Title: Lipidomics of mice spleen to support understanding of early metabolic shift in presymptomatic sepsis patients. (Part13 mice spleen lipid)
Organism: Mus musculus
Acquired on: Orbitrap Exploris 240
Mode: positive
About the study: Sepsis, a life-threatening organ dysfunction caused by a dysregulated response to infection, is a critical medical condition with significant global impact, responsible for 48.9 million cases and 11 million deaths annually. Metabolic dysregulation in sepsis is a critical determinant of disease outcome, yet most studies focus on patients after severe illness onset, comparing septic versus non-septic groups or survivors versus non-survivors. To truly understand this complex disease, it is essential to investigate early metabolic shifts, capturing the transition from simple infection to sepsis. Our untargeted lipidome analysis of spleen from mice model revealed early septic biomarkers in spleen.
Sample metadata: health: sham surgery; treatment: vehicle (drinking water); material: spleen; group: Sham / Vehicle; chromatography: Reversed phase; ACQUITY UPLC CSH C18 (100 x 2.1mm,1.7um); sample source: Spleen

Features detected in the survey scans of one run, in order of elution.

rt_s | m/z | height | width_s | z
131 | 680.535 | 1.1e6 | 3 | 2
131 | 797.475 | 7.9e5 | 5 | 1
131 | 712.515 | 7.4e5 | 4 | -
131 | 706.507 | 7.2e5 | 6 | -
131 | 685.030 | 6.9e5 | 3 | -
131 | 729.536 | 6.6e5 | 5 | 1
131 | 399.259 | 6.0e5 | 5 | 1
131 | 371.240 | 5.7e5 | 5 | -
131 | 798.425 | 5.4e5 | 5 | 1
131 | 369.240 | 5.0e5 | 4 | 1
131 | 769.472 | 4.6e5 | 5 | 1
131 | 408.368 | 4.2e5 | 5 | -
131 | 712.590 | 3.7e5 | 6 | 1
131 | 391.342 | 3.5e5 | 4 | 1
131 | 706.991 | 3.3e5 | 3 | 1
131 | 707.503 | 3.1e6 | 7 | 1
131 | 313.274 | 2.7e6 | 4 | 1
131 | 447.099 | 1.1e6 | 5 | 1
131 | 429.089 | 4.5e5 | 6 | 1
133 | 533.280 | 2.2e6 | 5 | 1
133 | 483.226 | 7.3e5 | 7 | -
133 | 499.189 | 4.6e5 | 7 | 1
133 | 401.247 | 3.4e5 | 7 | -
133 | 614.143 | 1.1e6 | 5 | 1
133 | 367.227 | 5.3e5 | 4 | -
134 | 424.282 | 1.9e6 | 4 | 1
134 | 211.169 | 1.5e6 | 3 | -
134 | 714.605 | 1.3e6 | 4 | 1
134 | 226.180 | 1.3e6 | 4 | 1
134 | 221.175 | 1.0e6 | 3 | -
134 | 209.154 | 1.0e6 | 4 | -
134 | 266.173 | 1.0e6 | 3 | -
134 | 227.212 | 9.9e5 | 3 | -
134 | 597.116 | 6.8e5 | 5 | 1
134 | 362.303 | 6.0e5 | 3 | 1
134 | 582.458 | 4.3e5 | 4 | -
134 | 229.180 | 4.1e5 | 3 | -
134 | 579.426 | 3.7e5 | 3 | -
134 | 728.623 | 3.6e5 | 4 | -
134 | 271.227 | 3.5e5 | 3 | -
135 | 445.400 | 2.9e6 | 4 | 1
135 | 250.178 | 1.9e6 | 4 | 1
135 | 448.185 | 1.9e6 | 4 | 1
135 | 742.637 | 1.2e6 | 5 | 1
135 | 505.087 | 7.8e5 | 5 | 1
135 | 244.191 | 6.9e5 | 4 | 1
135 | 210.185 | 6.6e5 | 4 | -
135 | 771.646 | 5.2e5 | 3 | -
135 | 347.315 | 4.3e5 | 4 | -
135 | 270.243 | 3.7e5 | 3 | -
135 | 476.217 | 1.4e6 | 3 | 1
135 | 375.095 | 6.9e5 | 4 | 1
135 | 431.159 | 3.6e5 | 4 | 1
135 | 778.675 | 3.4e5 | 2 | -
136 | 425.224 | 4.1e5 | 10 | -
137 | 690.141 | 1.8e6 | 4 | 1
137 | 718.172 | 4.6e5 | 3 | 1
137 | 540.124 | 2.4e6 | 6 | 1
137 | 523.097 | 1.5e6 | 6 | 1
137 | 568.156 | 7.1e5 | 5 | 1
137 | 538.431 | 3.8e5 | 3 | 1
138 | 510.392 | 3.8e5 | 7 | 1
138 | 535.400 | 3.4e5 | 4 | 2
139 | 532.355 | 3.4e5 | 4 | 1
140 | 445.120 | 7.8e5 | 7 | 1
140 | 538.387 | 5.9e5 | 7 | 1
140 | 466.329 | 7.0e5 | 5 | 1
141 | 874.484 | 4.0e5 | 4 | 1
142 | 424.415 | 2.4e6 | 4 | 1
142 | 519.139 | 2.0e6 | 5 | 1
142 | 463.131 | 7.7e5 | 6 | 1
142 | 480.157 | 6.2e5 | 5 | 1
142 | 547.083 | 4.7e5 | 5 | 1
142 | 704.193 | 9.7e5 | 5 | 1
144 | 466.426 | 2.1e6 | 5 | 1
144 | 597.116 | 7.3e5 | 5 | 1
144 | 579.106 | 4.1e5 | 5 | 1
144 | 514.380 | 3.3e5 | 3 | -
145 | 690.141 | 1.8e6 | 5 | 1
145 | 718.172 | 6.8e5 | 3 | 1
146 | 429.089 | 3.9e6 | 4 | 1
146 | 582.207 | 2.2e6 | 4 | 1
146 | 447.099 | 1.8e6 | 5 | 1
146 | 431.384 | 4.0e6 | 5 | 1
146 | 424.282 | 1.0e6 | 4 | 1
146 | 226.180 | 7.5e5 | 4 | 1
146 | 596.223 | 6.8e5 | 5 | -
146 | 559.131 | 5.9e5 | 5 | 1
146 | 299.062 | 5.6e5 | 6 | -
147 | 228.196 | 3.9e6 | 4 | 1
147 | 445.400 | 2.2e6 | 4 | 1
147 | 244.191 | 1.5e6 | 4 | 1
147 | 250.178 | 1.1e6 | 4 | 1
147 | 408.309 | 8.3e5 | 5 | 1
147 | 211.169 | 7.0e5 | 4 | 1
147 | 209.154 | 5.1e5 | 4 | 1
147 | 575.105 | 4.6e5 | 5 | -
148 | 484.436 | 1.4e6 | 4 | 1
150 | 704.192 | 4.9e5 | 5 | 1
154 | 614.143 | 8.1e5 | 5 | 1
